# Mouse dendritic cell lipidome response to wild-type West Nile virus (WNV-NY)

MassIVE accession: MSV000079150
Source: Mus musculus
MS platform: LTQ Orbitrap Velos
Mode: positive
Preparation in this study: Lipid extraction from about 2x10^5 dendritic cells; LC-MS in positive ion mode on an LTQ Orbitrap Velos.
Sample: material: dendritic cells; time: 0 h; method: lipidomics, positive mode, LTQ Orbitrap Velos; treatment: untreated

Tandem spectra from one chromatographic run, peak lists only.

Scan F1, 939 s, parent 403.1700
104.859/57
111.014/64
143.876/67
200.954/72
266.936/71
296.256/95
306.725/72
347.107/100

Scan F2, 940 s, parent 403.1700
315.238/3
316.212/3
331.160/3
340.337/3
343.308/3
347.091/100
357.360/5
358.319/2
367.288/2
375.354/3
385.391/23
386.262/2

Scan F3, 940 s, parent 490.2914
116.969/60
134.980/2
195.038/100
329.113/3
389.131/3
433.161/4
434.161/18
476.162/3

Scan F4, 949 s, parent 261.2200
121.060/5
133.108/3
135.136/8
141.099/4
145.121/3
147.170/7
149.072/14
153.121/4
159.068/4
161.161/7
163.191/15
173.092/8
175.128/3
177.196/8
187.148/6
191.127/3
201.148/3
215.216/5
217.214/3
219.144/5
233.163/11
243.167/100

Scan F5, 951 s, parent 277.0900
133.001/3
135.104/3
149.098/6
153.123/2
161.087/4
163.167/3
175.135/4
189.180/2
193.021/100
203.094/7
207.125/4
208.991/8
217.182/4
221.039/26
231.151/17
233.019/60
235.078/12
241.140/12
242.221/6
249.079/27
259.120/89
260.163/20

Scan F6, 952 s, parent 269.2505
95.124/6
109.108/36
123.113/39
127.073/44
137.094/28
141.133/6
149.053/6
155.173/4
163.128/13
177.131/11
191.147/16
193.147/3
205.166/4
207.157/8
213.118/4
223.250/5
225.227/6
233.200/100
234.052/3
237.195/6
251.194/61
252.186/4

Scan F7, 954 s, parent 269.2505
99.136/4
109.075/33
123.090/29
125.160/3
127.047/36
137.105/21
149.138/6
151.192/6
155.117/3
163.212/11
165.192/7
177.183/9
191.161/15
193.176/5
207.148/7
209.183/2
223.169/4
225.161/5
233.194/100
237.234/4
251.170/54
252.133/5

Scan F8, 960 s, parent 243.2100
117.108/4
119.069/11
121.101/19
123.122/6
131.037/38
133.101/19
135.076/14
145.027/46
147.094/41
149.183/7
159.070/77
161.192/41
169.116/4
171.153/6
173.102/100
175.128/9
187.100/79
201.087/52
211.133/6
215.116/42
225.235/19
226.229/4

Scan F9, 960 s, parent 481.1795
113.001/8
165.033/21
175.017/7
181.028/14
195.043/100
213.054/3
227.049/5
231.080/4
257.060/4
283.112/7
313.123/24
331.134/3
369.053/17
369.186/12
425.116/77
481.179/12

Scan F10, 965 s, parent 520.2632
182.230/2
302.299/3
475.282/11
485.275/2
502.431/11
503.294/100

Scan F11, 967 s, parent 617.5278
231.009/3
312.311/3
318.371/3
320.332/100
321.073/4
362.374/4
462.225/3
471.202/3
532.201/3
543.200/3
549.366/3
557.387/3
559.421/11
561.330/6
564.024/3
565.451/3
581.512/11
582.572/8
599.465/20
600.523/79
601.652/7
608.679/9

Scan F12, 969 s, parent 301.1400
161.155/4
184.186/4
195.100/3
201.106/4
203.187/3
227.159/5
231.212/4
239.236/9
240.219/31
243.058/6
245.044/67
254.236/5
255.302/28
256.285/5
257.236/7
259.226/5
267.283/3
273.263/14
282.271/5
283.266/100
284.211/9
292.197/3
